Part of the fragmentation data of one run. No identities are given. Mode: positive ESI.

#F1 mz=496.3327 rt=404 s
226.9499 100
90.9761 98
158.9616 82
496.3312 68
227.9569 18
247.2014 12
494.5791 11
83.0618 10
178.9751 9
312.2958 8
359.1288 8
249.1411 7
493.1647 7
494.4734 7
341.2023 6
478.3192 6
359.2115 6
257.9633 6
269.2463 6
123.0809 5
450.2629 5
494.2763 5

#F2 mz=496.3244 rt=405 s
158.9631 100
226.9510 100
90.9757 67
496.3283 45
212.2442 10
202.0229 9
494.2815 9
211.1910 9
357.1614 9
193.0292 8
464.7249 7
80.9494 7
346.7867 7
363.0263 7
494.3477 7
451.2332 7
315.0153 6
437.2857 6
338.9007 6
227.9521 6
351.2337 6
285.2972 5

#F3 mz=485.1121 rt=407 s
485.1097 100
228.2336 71
437.2585 32
80.9468 30
311.2972 27
283.2652 25
90.9753 19
438.2551 18
465.2421 16
125.0185 16
148.0843 16
111.0443 15
184.8877 14
219.0467 14
164.9346 14
440.2825 14
302.8598 13
212.9754 13
225.8846 13
283.0143 13
440.1655 13
238.9565 12

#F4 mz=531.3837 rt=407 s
531.3877 100
90.9776 27
283.2686 12
184.8881 9
226.9534 9
322.2121 7
256.2656 7
331.0790 6
236.9272 6
279.8828 6
471.3737 6
200.9431 5
284.2624 5
399.2379 5
241.0978 5
158.9634 5
346.7817 5
398.2632 5
529.3661 5
283.2349 4
294.8647 4
266.8684 4

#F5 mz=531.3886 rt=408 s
531.3866 100
283.2625 21
184.8890 7
158.9666 6
108.9917 6
528.5076 6
123.0403 6
290.2720 6
396.0652 6
397.1049 6
459.3171 6
484.2908 6
346.7759 5
119.0794 5
200.9595 5
445.3596 5
120.9893 5
90.9734 5
192.9225 5
329.7697 5
79.0558 5
227.9514 4

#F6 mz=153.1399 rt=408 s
153.1385 100
96.0806 17
125.1060 15
151.1254 7
111.0901 6
123.0956 5
137.0923 4
98.0837 4
151.0836 4
126.1056 4
95.0746 3
138.1124 3

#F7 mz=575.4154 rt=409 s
575.4147 100
437.1904 11
264.9297 9
347.7796 6
483.1234 6
345.2767 6
200.9526 6
132.9881 5
119.0756 5
281.0313 5
208.1150 5
505.2545 5
195.0988 5
236.1611 5
300.8892 4
279.1912 4
362.9161 4
238.9273 4
352.8416 4
433.2995 4
506.2549 4
375.1064 4

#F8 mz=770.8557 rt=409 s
226.9506 100
90.9772 19
200.9498 18
362.9297 15
158.9648 14
437.2055 8
294.9311 7
349.0401 6
377.2172 6
378.9061 5
430.8255 5
565.9393 5
81.0706 5
561.8113 5
577.1890 5
209.0793 4
438.2023 4
453.2535 4
231.0987 4
357.2120 4
182.9421 4
364.9308 4

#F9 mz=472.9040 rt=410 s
200.9517 100
471.3274 20
81.0686 9
282.2423 9
414.3290 8
242.8405 8
184.8805 8
471.1213 7
132.9860 7
334.9697 7
203.0595 6
261.0093 6
146.9980 6
305.1411 6
411.3368 6
429.2422 5
90.9767 5
129.9458 5
457.3221 5
384.2856 5
470.3941 4

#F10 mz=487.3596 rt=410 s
487.3578 100
485.1147 24
80.9514 13
90.9772 10
226.9505 10
285.8123 10
256.2577 9
228.2350 7
485.3446 6
419.3800 5
430.2660 5
281.1068 5
311.3052 5
106.0730 4
83.0595 4
327.1848 4
128.9543 4
284.8143 4
290.9614 4
130.0893 4
184.8854 4
484.3929 4

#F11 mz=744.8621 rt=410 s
200.9514 100
336.9282 39
158.9633 14
83.0587 9
383.3504 6
404.9181 5
404.8383 5
529.5052 4
706.0620 4
268.9403 4
446.9075 4
226.9028 4
543.1961 3
420.3641 3
473.2217 3
378.9223 3
266.9504 3
252.8731 3
683.2879 3
122.9831 3
350.2167 3
540.9022 3

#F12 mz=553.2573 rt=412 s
553.2540 100
550.6288 38
419.1842 15
551.6249 15
200.9519 11
551.3542 11
283.2697 7
299.3533 7
264.2524 6
80.9494 5
485.1126 5
548.3028 5
83.0585 4
191.1803 4
488.1252 4
281.9951 4
360.9583 4
522.5510 4
532.9883 4
299.2653 4
301.2107 4
421.1927 4

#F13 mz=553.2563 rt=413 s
553.2566 100
550.6287 16
551.6304 8
419.1822 7
420.1906 4
90.9753 3
437.2655 3
226.9558 2
80.9469 2
309.1751 2
216.9221 2
551.3132 2
142.9492 2
298.3595 2
421.1761 2
375.1611 2
184.1088 1
550.4543 1
283.2623 1
151.0419 1
200.9487 1
384.2982 1

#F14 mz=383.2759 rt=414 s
383.2731 100
184.8871 13
174.0890 10
109.0981 10
137.0903 10
222.1451 9
381.3962 8
150.0846 8
273.2520 6
290.0858 6

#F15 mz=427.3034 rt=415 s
90.9763 100
427.3042 71
158.9648 64
425.2899 16
301.1429 9
357.1445 9
359.2260 7
226.2379 7
226.9424 6
169.1176 6
108.0854 6
315.1182 5
289.1554 5
83.0591 5
109.1030 5
358.1446 5
223.0953 5
293.0354 5
200.9507 4
255.1579 4
198.1214 3
422.1944 3

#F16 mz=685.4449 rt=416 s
685.4382 100
353.2636 46
357.1523 38
90.9751 28
226.9511 24
673.5101 14
598.8542 13
174.9538 13
158.1024 12
352.9145 12
143.0321 11
217.0809 10
610.4393 10
271.9946 10
242.1850 9
311.2873 9
343.2283 9
318.9688 9
683.6690 9
279.0030 9
244.1628 8
569.2478 8

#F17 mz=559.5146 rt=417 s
559.5184 100
357.1521 25
90.9752 22
226.9557 20
80.9477 14
224.2074 12
479.2160 12
128.9525 11
256.2615 11
288.9219 10
557.0139 10
158.9642 10
250.1761 9
284.2897 9
357.0729 9
363.2115 8
403.3091 8
557.6195 8
216.9184 8
311.1415 8
507.2864 8
519.4449 8

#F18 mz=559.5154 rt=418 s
559.5161 100
226.9494 20
90.9758 16
216.9484 11
357.1588 10
216.9198 9
158.9620 9
515.3503 8
461.3603 8
358.1457 7
200.9577 6
242.9090 6
128.9524 6
174.9596 6
391.2817 5
489.3971 5
217.9376 5
148.9556 5
415.2844 4
543.4362 4
277.1955 4
311.1721 4

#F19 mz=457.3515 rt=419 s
457.3557 100
184.8851 20
252.8727 11
185.8993 9
455.2757 9
227.2245 7
297.1322 7
389.1863 7
431.2327 7
200.2009 6
225.1073 6
387.2390 6
391.0785 6
101.0683 5
206.1575 5
411.2780 5
111.0737 5
331.1400 5
163.0701 5
215.0906 5
455.3440 5
83.0603 5

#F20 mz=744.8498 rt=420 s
200.9510 100
336.9245 34
226.9487 14
404.9215 11
83.0605 7
472.9072 6
174.9495 5
264.9342 4
472.8779 4
150.0959 4
675.4495 4
268.9406 4
337.9335 4
362.9281 4
544.4495 3
362.8420 3
425.9369 3
445.1766 3
666.9474 3
679.4156 3
331.2576 3
378.2446 3

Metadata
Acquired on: maXis
Preparation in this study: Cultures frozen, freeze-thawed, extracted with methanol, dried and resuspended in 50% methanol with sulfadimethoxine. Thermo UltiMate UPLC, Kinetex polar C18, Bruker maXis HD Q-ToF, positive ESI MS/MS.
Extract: methanol
Time: 72 h anaerobic incubation
Medium: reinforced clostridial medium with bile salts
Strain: Veillonella sp. 3_1_44
Run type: medium control
Method: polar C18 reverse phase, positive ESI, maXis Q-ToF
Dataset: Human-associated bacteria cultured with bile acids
